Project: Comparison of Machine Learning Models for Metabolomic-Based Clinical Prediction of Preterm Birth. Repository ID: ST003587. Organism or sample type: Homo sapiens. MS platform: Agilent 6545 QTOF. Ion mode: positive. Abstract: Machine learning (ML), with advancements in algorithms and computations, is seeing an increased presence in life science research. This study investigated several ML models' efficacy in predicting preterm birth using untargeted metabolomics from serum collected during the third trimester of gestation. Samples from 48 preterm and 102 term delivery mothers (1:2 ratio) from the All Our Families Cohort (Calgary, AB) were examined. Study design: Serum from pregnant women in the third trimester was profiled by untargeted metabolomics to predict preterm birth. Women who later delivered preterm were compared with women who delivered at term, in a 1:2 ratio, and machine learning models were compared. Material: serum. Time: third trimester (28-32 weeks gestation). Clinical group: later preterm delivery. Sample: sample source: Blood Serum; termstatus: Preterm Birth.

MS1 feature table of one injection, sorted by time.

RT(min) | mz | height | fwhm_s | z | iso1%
4.82 | 655.279 | 2.9e2 | 3 | - | -
4.82 | 751.431 | 2.5e2 | 2 | - | -
4.82 | 139.075 | 9.4e2 | 3 | - | -
4.82 | 165.089 | 9.4e2 | 4 | - | -
4.82 | 895.014 | 4.5e2 | 12 | 1 | 60
4.82 | 676.669 | 3.2e2 | 2 | 3 | 121
4.82 | 97.969 | 2.7e2 | 2 | - | -
4.83 | 272.185 | 7.3e2 | 3 | - | -
4.83 | 595.346 | 3.8e2 | 14 | - | -
4.83 | 539.812 | 3.4e2 | 7 | - | -
4.83 | 580.345 | 3.3e2 | 4 | - | -
4.83 | 894.015 | 2.9e2 | 10 | - | -
4.83 | 446.295 | 7.5e2 | 3 | - | -
4.84 | 886.009 | 6.8e2 | 11 | 1 | 59
4.84 | 613.339 | 5.8e2 | 3 | - | -
4.84 | 475.323 | 3.2e2 | 2 | - | -
4.85 | 318.164 | 5.8e2 | 4 | - | -
4.85 | 917.528 | 3.5e2 | 5 | - | -
4.85 | 949.549 | 3.0e2 | 2 | - | -
4.85 | 941.544 | 5.9e2 | 12 | - | -
4.85 | 753.937 | 5.4e2 | 12 | - | -
4.85 | 945.563 | 4.8e2 | 15 | - | -
4.85 | 951.050 | 4.3e2 | 11 | - | -
4.85 | 212.125 | 3.1e2 | 2 | - | -
4.86 | 483.275 | 1.0e3 | 17 | 2 | 65
4.86 | 957.570 | 6.6e2 | 19 | - | -
4.86 | 297.180 | 5.8e2 | 3 | - | -
4.86 | 317.156 | 5.1e2 | 11 | - | -
4.86 | 191.068 | 3.4e2 | 3 | - | -
4.86 | 781.950 | 4.0e2 | 12 | - | -
4.86 | 122.019 | 3.6e2 | 9 | - | -
4.86 | 713.407 | 3.3e2 | 11 | - | -
4.86 | 237.109 | 3.0e2 | 4 | - | -
4.87 | 754.438 | 4.5e2 | 13 | - | -
4.87 | 837.483 | 4.1e2 | 14 | - | -
4.87 | 583.352 | 3.1e2 | 6 | - | -
4.87 | 951.550 | 3.0e2 | 7 | - | -
4.87 | 201.111 | 2.7e2 | 1 | - | -
4.87 | 846.504 | 9.4e2 | 17 | - | -
4.87 | 225.110 | 6.4e2 | 8 | - | -
4.87 | 209.114 | 3.7e2 | 12 | - | -
4.87 | 997.078 | 3.6e2 | 11 | - | -
4.87 | 472.284 | 3.0e2 | 9 | - | -
4.88 | 229.104 | 6.4e2 | 7 | - | -
4.88 | 887.514 | 2.9e2 | 5 | - | -
4.88 | 733.424 | 2.8e2 | 7 | - | -
4.88 | 900.525 | 2.7e2 | 2 | - | -
4.88 | 949.549 | 2.7e2 | 4 | - | -
4.88 | 372.225 | 5.3e2 | 2 | - | -
4.89 | 461.293 | 4.3e2 | 11 | - | -
4.89 | 998.081 | 3.3e2 | 8 | - | -
4.89 | 754.940 | 2.7e2 | 3 | - | -
4.89 | 225.073 | 2.5e2 | 3 | - | -
4.90 | 243.120 | 8.4e2 | 9 | - | -
4.90 | 181.083 | 7.2e2 | 3 | - | -
4.90 | 82.022 | 3.7e2 | 3 | - | -
4.90 | 352.165 | 4.6e2 | 2 | - | -
4.90 | 525.302 | 3.9e2 | 15 | - | -
4.90 | 545.816 | 3.3e2 | 8 | - | -
4.90 | 917.530 | 3.0e2 | 2 | - | -
4.90 | 140.961 | 2.8e2 | 3 | - | -
4.91 | 539.310 | 1.1e3 | 12 | - | -
4.91 | 253.104 | 5.5e2 | 5 | - | -
4.91 | 153.055 | 4.4e2 | 3 | - | -
4.91 | 899.530 | 3.9e2 | 11 | - | -
4.91 | 129.958 | 2.5e2 | 2 | - | -
4.91 | 114.965 | 2.4e2 | 4 | - | -
4.91 | 997.579 | 5.1e2 | 11 | - | -
4.91 | 865.004 | 4.4e2 | 9 | - | -
4.91 | 847.506 | 4.4e2 | 19 | - | -
4.91 | 958.572 | 4.0e2 | 13 | - | -
4.91 | 893.517 | 3.7e2 | 13 | - | -
4.91 | 972.560 | 2.8e2 | 6 | - | -
4.91 | 131.929 | 2.4e2 | 4 | - | -
4.92 | 233.078 | 6.7e2 | 3 | - | -
4.92 | 703.413 | 4.0e2 | 8 | - | -
4.92 | 221.078 | 5.0e2 | 3 | - | -
4.92 | 239.125 | 4.6e2 | 8 | - | -
4.92 | 96.960 | 4.4e2 | 39 | - | -
4.92 | 837.984 | 3.3e2 | 11 | - | -
4.92 | 104.008 | 2.5e2 | 5 | - | -
4.93 | 601.350 | 3.9e2 | 12 | - | -
4.93 | 105.934 | 3.7e2 | 9 | - | -
4.93 | 214.917 | 3.0e2 | 8 | - | -
4.94 | 636.371 | 2.6e2 | 3 | - | -
4.94 | 943.988 | 2.5e2 | 6 | - | -
4.95 | 340.177 | 5.0e2 | 3 | - | -
4.95 | 329.156 | 4.6e2 | 5 | - | -
4.95 | 383.196 | 2.7e2 | 2 | - | -
4.95 | 902.523 | 2.2e2 | 3 | - | -
4.95 | 594.844 | 1.0e3 | 16 | - | -
4.95 | 650.879 | 4.3e2 | 16 | - | -
4.95 | 572.360 | 3.4e2 | 6 | - | -
4.95 | 516.826 | 3.1e2 | 9 | - | -
4.95 | 77.998 | 2.9e2 | 4 | - | -
4.95 | 345.188 | 2.4e2 | 3 | - | -
4.96 | 809.471 | 4.9e2 | 14 | 2 | 78
4.96 | 921.040 | 3.9e2 | 8 | - | -
4.96 | 657.384 | 3.0e2 | 10 | - | -
4.96 | 435.219 | 4.9e2 | 4 | - | -
4.96 | 865.505 | 4.2e2 | 11 | - | -
4.97 | 288.032 | 4.2e2 | 3 | - | -
4.97 | 265.104 | 3.9e2 | 4 | - | -
4.97 | 490.321 | 3.4e2 | 2 | - | -
4.97 | 109.064 | 4.0e2 | 3 | - | -
4.97 | 169.086 | 3.5e2 | 2 | - | -
4.97 | 238.143 | 2.6e2 | 2 | - | -
4.98 | 279.181 | 6.7e2 | 3 | - | -
4.98 | 706.413 | 5.8e2 | 16 | - | -
4.98 | 140.094 | 4.7e2 | 2 | - | -
4.98 | 920.538 | 4.2e2 | 12 | - | -
4.98 | 263.125 | 5.3e2 | 3 | - | -
4.98 | 82.021 | 3.8e2 | 3 | - | -
4.98 | 63.003 | 2.9e2 | 2 | - | -
4.99 | 656.884 | 3.9e2 | 13 | - | -
4.99 | 976.572 | 3.7e2 | 11 | - | -
5.00 | 165.088 | 9.5e2 | 3 | - | -
5.00 | 712.418 | 4.8e2 | 18 | - | -
5.00 | 880.510 | 3.0e2 | 4 | - | -
5.00 | 129.958 | 2.6e2 | 5 | - | -
5.00 | 601.851 | 3.0e2 | 6 | - | -
5.01 | 114.965 | 3.1e2 | 5 | - | -
5.01 | 196.094 | 2.9e2 | 3 | - | -
5.01 | 844.491 | 2.8e2 | 3 | - | -
5.01 | 207.098 | 4.8e2 | 6 | - | -
5.01 | 179.064 | 4.2e2 | 3 | - | -
5.01 | 269.136 | 3.2e2 | 4 | - | -
5.02 | 941.544 | 2.8e2 | 4 | - | -
5.02 | 221.114 | 6.2e2 | 5 | - | -
5.02 | 100.112 | 3.3e2 | 2 | - | -
5.02 | 712.920 | 2.9e2 | 11 | - | -
5.02 | 858.499 | 2.6e2 | 3 | - | -
5.03 | 361.182 | 5.4e2 | 9 | - | -
5.03 | 761.947 | 5.2e2 | 16 | - | -
5.03 | 175.073 | 4.8e2 | 4 | - | -
5.03 | 362.189 | 4.5e2 | 3 | - | -
5.03 | 89.939 | 3.6e2 | 17 | - | -
5.03 | 100.075 | 3.1e2 | 3 | - | -
5.03 | 109.101 | 7.1e2 | 3 | - | -
5.03 | 219.062 | 5.1e2 | 3 | - | -
5.03 | 267.120 | 2.8e2 | 4 | - | -
5.04 | 279.120 | 2.8e2 | 2 | - | -
5.04 | 691.412 | 2.5e2 | 3 | - | -
5.04 | 105.033 | 4.4e2 | 4 | - | -
5.04 | 285.130 | 3.4e2 | 8 | - | -
5.04 | 97.969 | 2.5e2 | 2 | - | -
5.05 | 235.094 | 6.5e2 | 3 | - | -
5.05 | 257.099 | 5.5e2 | 2 | - | -
5.05 | 768.453 | 4.1e2 | 17 | - | -
5.05 | 215.127 | 3.0e2 | 2 | - | -
5.05 | 153.090 | 3.0e2 | 2 | - | -
5.06 | 872.013 | 9.8e2 | 12 | 2 | 110
5.06 | 111.080 | 5.6e2 | 2 | - | -
5.06 | 114.091 | 4.0e2 | 3 | - | -
5.06 | 817.481 | 7.5e2 | 10 | - | -
5.06 | 823.986 | 3.7e2 | 11 | 2 | 87
5.07 | 247.094 | 6.4e2 | 4 | - | -
5.07 | 767.951 | 3.8e2 | 12 | - | -
5.07 | 873.515 | 3.1e2 | 9 | - | -
5.08 | 983.080 | 7.3e2 | 10 | - | -
5.08 | 928.548 | 6.6e2 | 14 | - | -
5.08 | 539.303 | 6.6e2 | 3 | - | -
5.09 | 249.109 | 4.0e2 | 6 | - | -
5.09 | 880.019 | 2.8e2 | 6 | - | -
5.09 | 239.090 | 9.0e2 | 5 | - | -
5.09 | 929.050 | 3.1e2 | 3 | - | -
5.09 | 936.549 | 3.0e2 | 4 | - | -
5.09 | 991.581 | 2.5e2 | 2 | - | -
5.10 | 177.088 | 7.2e2 | 4 | - | -
5.10 | 392.232 | 5.3e2 | 7 | - | -
5.10 | 984.082 | 5.1e2 | 13 | - | -
5.10 | 279.083 | 4.4e2 | 2 | - | -
5.10 | 150.090 | 4.2e2 | 9 | - | -
5.11 | 509.291 | 8.3e2 | 5 | - | -
5.11 | 124.557 | 5.5e2 | 5 | - | -
5.11 | 335.137 | 6.5e2 | 5 | - | -
5.11 | 199.131 | 6.4e2 | 3 | - | -
5.11 | 858.501 | 3.0e2 | 5 | - | -
5.12 | 384.203 | 3.4e2 | 2 | - | -
5.12 | 925.544 | 2.3e2 | 2 | - | -
5.12 | 927.547 | 9.9e2 | 13 | 2 | 97
5.12 | 251.185 | 6.6e2 | 6 | - | -
5.12 | 935.053 | 3.4e2 | 10 | - | -
5.13 | 232.985 | 8.6e2 | 6 | - | -
5.13 | 145.070 | 5.0e2 | 6 | - | -
5.13 | 189.089 | 4.7e2 | 3 | - | -
5.13 | 879.520 | 4.0e2 | 13 | - | -
5.13 | 774.454 | 3.3e2 | 9 | - | -
5.13 | 737.432 | 3.0e2 | 6 | - | -
5.13 | 983.582 | 8.3e2 | 13 | 1 | 40
5.13 | 207.063 | 5.7e2 | 3 | - | -
5.13 | 823.484 | 4.1e2 | 15 | - | -
5.14 | 211.093 | 4.5e2 | 5 | - | -
5.14 | 934.551 | 3.4e2 | 12 | - | -
5.14 | 879.018 | 3.9e2 | 13 | - | -
5.14 | 114.966 | 2.5e2 | 3 | - | -
5.15 | 105.934 | 4.5e2 | 24 | - | -
5.15 | 811.475 | 3.9e2 | 10 | - | -
5.15 | 990.586 | 3.6e2 | 10 | - | -
5.15 | 77.998 | 3.6e2 | 6 | - | -
5.15 | 594.360 | 2.3e2 | 1 | - | -
5.16 | 251.088 | 4.7e2 | 2 | - | -
5.16 | 170.154 | 3.9e2 | 2 | - | -
5.16 | 188.164 | 3.1e2 | 2 | - | -
5.17 | 935.549 | 2.9e2 | 13 | - | -
5.17 | 253.140 | 2.2e2 | 2 | - | -
5.18 | 109.101 | 6.5e2 | 4 | - | -
5.18 | 287.146 | 3.7e2 | 13 | - | -
5.18 | 97.007 | 2.8e2 | 6 | - | -
5.19 | 269.098 | 6.1e2 | 4 | - | -
5.19 | 293.135 | 2.4e2 | 2 | - | -
5.19 | 848.498 | 3.8e2 | 11 | - | -
5.19 | 811.142 | 2.5e2 | 3 | - | -
5.20 | 82.022 | 4.2e2 | 27 | - | -
5.20 | 313.161 | 3.1e2 | 3 | - | -
5.20 | 134.118 | 2.8e2 | 4 | - | -
5.20 | 405.208 | 5.7e2 | 8 | - | -
5.20 | 436.258 | 5.1e2 | 6 | - | -
5.20 | 249.109 | 3.3e2 | 6 | - | -
5.21 | 267.156 | 5.6e2 | 3 | - | -
5.21 | 922.877 | 3.6e2 | 8 | - | -
5.22 | 210.065 | 8.9e2 | 3 | - | -
5.22 | 164.104 | 7.4e2 | 3 | - | -
5.22 | 199.144 | 4.1e2 | 2 | - | -
5.22 | 212.062 | 2.7e2 | 1 | - | -
5.22 | 553.318 | 5.4e2 | 5 | - | -
5.22 | 231.147 | 3.5e2 | 7 | - | -
5.22 | 135.044 | 3.4e2 | 2 | - | -
5.23 | 63.003 | 3.8e2 | 4 | - | -
5.23 | 996.587 | 3.4e2 | 9 | - | -
5.24 | 140.068 | 4.0e2 | 17 | - | -
5.24 | 263.125 | 3.1e2 | 2 | - | -
5.25 | 885.521 | 4.1e2 | 13 | 3 | 88
5.25 | 699.786 | 4.9e2 | 5 | - | -
5.26 | 205.083 | 8.3e2 | 5 | - | -
5.26 | 728.748 | 4.4e2 | 3 | - | -
5.26 | 736.733 | 3.9e2 | 2 | - | -
5.26 | 100.112 | 3.0e2 | 2 | - | -
5.26 | 122.096 | 2.6e2 | 5 | - | -
5.26 | 740.242 | 2.4e2 | 1 | - | -
5.27 | 291.111 | 6.1e2 | 10 | - | -
5.27 | 725.745 | 5.5e2 | 3 | 2 | 66
5.27 | 731.758 | 4.2e2 | 4 | 2 | 77
5.27 | 943.989 | 3.2e2 | 15 | - | -
5.27 | 207.159 | 4.3e2 | 11 | - | -
5.27 | 959.566 | 4.1e2 | 8 | - | -
5.28 | 69.515 | 3.6e2 | 8 | - | -
5.28 | 285.130 | 4.3e2 | 17 | - | -
5.28 | 123.057 | 3.4e2 | 4 | - | -
5.28 | 295.151 | 2.7e2 | 3 | - | -
5.29 | 996.923 | 2.8e2 | 6 | - | -
5.29 | 277.105 | 2.6e2 | 2 | - | -
5.30 | 279.120 | 5.4e2 | 10 | - | -
5.30 | 206.115 | 3.7e2 | 3 | - | -
5.30 | 329.156 | 9.1e2 | 7 | - | -
5.30 | 208.130 | 7.9e2 | 6 | - | -
5.30 | 321.130 | 3.1e2 | 5 | - | -
5.31 | 297.130 | 3.7e2 | 3 | - | -
5.32 | 231.158 | 8.0e2 | 3 | - | -
5.32 | 343.172 | 6.3e2 | 7 | - | -
5.32 | 253.105 | 3.5e2 | 5 | - | -
5.32 | 597.345 | 3.3e2 | 3 | - | -
5.33 | 112.967 | 3.9e2 | 16 | - | -
5.33 | 287.124 | 2.6e2 | 2 | - | -
5.33 | 140.962 | 2.5e2 | 3 | - | -
5.34 | 255.119 | 3.9e2 | 3 | - | -
5.35 | 449.234 | 5.5e2 | 6 | - | -
5.35 | 450.240 | 2.9e2 | 2 | - | -
5.35 | 231.022 | 7.2e2 | 3 | - | -
5.35 | 223.093 | 5.1e2 | 10 | - | -
5.36 | 237.109 | 2.7e2 | 3 | - | -
5.37 | 245.114 | 9.4e2 | 4 | - | -
5.38 | 480.285 | 4.4e2 | 5 | - | -
5.38 | 325.125 | 4.2e2 | 3 | - | -
5.38 | 221.114 | 2.8e2 | 2 | - | -
5.38 | 215.065 | 5.9e2 | 10 | - | -
5.38 | 134.118 | 3.8e2 | 10 | - | -
5.39 | 112.967 | 3.9e2 | 12 | - | -
5.39 | 341.155 | 3.2e2 | 6 | - | -
5.39 | 104.008 | 2.9e2 | 2 | - | -
5.40 | 223.130 | 3.6e2 | 3 | - | -
5.41 | 218.211 | 5.3e2 | 3 | - | -
5.41 | 105.953 | 3.8e2 | 23 | - | -
5.41 | 272.185 | 4.4e2 | 3 | - | -
5.41 | 289.143 | 3.5e2 | 2 | - | -
5.42 | 362.222 | 3.5e2 | 8 | - | -
5.43 | 197.117 | 3.5e2 | 3 | - | -
5.43 | 97.007 | 3.1e2 | 5 | - | -
5.43 | 97.969 | 3.0e2 | 3 | - | -
5.43 | 630.740 | 2.7e2 | 2 | - | -
5.43 | 524.310 | 2.6e2 | 3 | - | -
5.43 | 619.750 | 4.3e2 | 4 | - | -
5.43 | 237.109 | 4.2e2 | 7 | - | -
5.43 | 639.224 | 3.9e2 | 2 | - | -
5.43 | 255.181 | 3.2e2 | 2 | - | -
5.44 | 125.541 | 4.6e2 | 10 | - | -
5.44 | 197.078 | 3.9e2 | 2 | - | -
5.44 | 119.960 | 3.6e2 | 23 | - | -
5.45 | 523.307 | 1.1e3 | 7 | - | -
5.45 | 209.114 | 6.8e2 | 4 | - | -
5.45 | 286.200 | 4.8e2 | 3 | - | -
5.45 | 638.723 | 4.8e2 | 3 | - | -
5.45 | 69.515 | 4.0e2 | 12 | - | -
5.45 | 107.070 | 4.8e2 | 4 | - | -
5.45 | 101.043 | 4.2e2 | 3 | - | -
5.46 | 247.085 | 6.0e2 | 4 | - | -
5.46 | 121.557 | 5.2e2 | 3 | - | -
5.47 | 493.260 | 3.4e2 | 5 | - | -
5.47 | 140.961 | 2.6e2 | 2 | - | -
5.48 | 425.300 | 5.9e2 | 3 | - | -
5.48 | 194.086 | 4.3e2 | 11 | - | -
5.48 | 279.120 | 1.1e3 | 9 | - | -
5.48 | 241.104 | 4.1e2 | 3 | - | -
5.49 | 191.068 | 8.0e2 | 4 | - | -
5.49 | 223.169 | 5.1e2 | 3 | - | -
5.49 | 343.171 | 5.0e2 | 5 | - | -
5.50 | 287.146 | 5.5e2 | 4 | - | -
5.50 | 165.067 | 4.0e2 | 2 | - | -
5.51 | 273.168 | 1.1e3 | 3 | - | -
5.51 | 182.190 | 3.9e2 | 3 | - | -
5.51 | 251.125 | 2.7e2 | 3 | - | -
5.51 | 227.059 | 9.3e2 | 4 | - | -
5.51 | 171.101 | 4.5e2 | 3 | - | -
5.51 | 105.934 | 3.7e2 | 25 | - | -
5.51 | 121.966 | 3.2e2 | 13 | - | -
5.52 | 284.057 | 5.5e2 | 3 | - | -
5.53 | 233.075 | 1.0e3 | 3 | - | -
5.53 | 221.114 | 3.6e2 | 9 | - | -
5.53 | 223.130 | 9.9e2 | 6 | - | -
5.54 | 253.140 | 7.0e2 | 4 | - | -
5.54 | 406.248 | 5.9e2 | 10 | - | -
5.54 | 223.093 | 4.6e2 | 6 | - | -
5.54 | 215.127 | 5.1e2 | 4 | - | -
5.54 | 277.102 | 3.7e2 | 4 | - | -
5.55 | 233.138 | 3.7e2 | 2 | - | -
5.55 | 97.007 | 3.6e2 | 6 | - | -
5.56 | 567.333 | 7.9e2 | 7 | - | -
5.56 | 375.197 | 3.2e2 | 7 | - | -
5.56 | 212.200 | 8.4e2 | 3 | - | -
5.57 | 329.156 | 7.8e2 | 4 | - | -
5.57 | 269.136 | 6.3e2 | 6 | - | -
5.57 | 134.117 | 3.0e2 | 3 | - | -
5.58 | 217.989 | 5.3e2 | 3 | - | -
5.59 | 179.002 | 5.5e2 | 3 | - | -
5.59 | 202.017 | 4.4e2 | 2 | - | -
5.59 | 943.988 | 4.1e2 | 20 | - | -
5.59 | 333.170 | 3.9e2 | 1 | - | -
5.59 | 160.991 | 5.8e2 | 4 | - | -
5.59 | 239.125 | 4.7e2 | 5 | - | -
5.59 | 283.151 | 4.6e2 | 13 | - | -
5.59 | 235.154 | 3.6e2 | 4 | - | -
5.60 | 197.114 | 5.8e2 | 5 | - | -
5.60 | 101.060 | 4.4e2 | 5 | - | -
5.61 | 249.109 | 7.9e2 | 10 | - | -
5.61 | 450.274 | 5.8e2 | 8 | - | -
5.61 | 331.151 | 3.5e2 | 2 | - | -
5.62 | 221.078 | 7.0e2 | 3 | - | -
5.62 | 281.099 | 3.4e2 | 4 | - | -
5.62 | 237.109 | 3.0e2 | 5 | - | -
5.62 | 223.093 | 2.7e2 | 4 | - | -
5.62 | 132.004 | 3.9e2 | 15 | - | -
5.63 | 611.359 | 5.7e2 | 6 | - | -
5.64 | 99.080 | 1.0e3 | 4 | - | -
5.64 | 172.028 | 9.1e2 | 4 | - | -
5.64 | 235.092 | 6.9e2 | 4 | - | -
5.64 | 271.115 | 6.2e2 | 4 | - | -
5.64 | 419.224 | 3.8e2 | 8 | - | -
5.64 | 112.990 | 3.4e2 | 4 | - | -
5.64 | 343.066 | 2.6e2 | 2 | - | -
5.64 | 191.128 | 9.3e2 | 3 | - | -
5.64 | 156.068 | 6.8e2 | 5 | - | -
5.64 | 117.091 | 4.2e2 | 2 | - | -
5.64 | 205.083 | 3.6e2 | 10 | - | -
5.64 | 321.130 | 3.0e2 | 4 | - | -
5.65 | 71.086 | 5.4e2 | 4 | - | -
5.65 | 285.065 | 4.3e2 | 4 | - | -
5.65 | 161.064 | 3.9e2 | 2 | - | -
5.65 | 465.200 | 2.9e2 | 2 | - | -
5.65 | 77.999 | 2.8e2 | 3 | - | -
5.65 | 140.068 | 4.2e2 | 17 | - | -
5.66 | 291.052 | 3.4e2 | 2 | - | -
5.66 | 105.953 | 3.3e2 | 13 | - | -
5.66 | 136.056 | 5.3e2 | 3 | - | -
5.66 | 119.960 | 4.1e2 | 5 | - | -
5.67 | 186.221 | 9.5e2 | 4 | - | -
5.67 | 177.088 | 7.7e2 | 4 | - | -
5.68 | 234.112 | 4.3e2 | 2 | - | -
5.68 | 184.206 | 3.4e2 | 2 | - | -
5.68 | 112.967 | 3.1e2 | 5 | - | -
5.68 | 299.145 | 2.7e2 | 2 | - | -
5.69 | 235.131 | 3.7e2 | 2 | - | -
5.69 | 122.096 | 3.2e2 | 7 | - | -
5.70 | 80.993 | 3.4e2 | 5 | - | -
5.70 | 267.120 | 7.1e2 | 11 | - | -
5.72 | 339.187 | 3.5e2 | 4 | - | -
5.72 | 239.162 | 2.9e2 | 2 | - | -
5.72 | 207.159 | 4.4e2 | 3 | - | -
5.72 | 96.960 | 4.3e2 | 13 | - | -
5.72 | 199.094 | 3.5e2 | 6 | - | -
5.73 | 333.143 | 6.9e2 | 4 | - | -
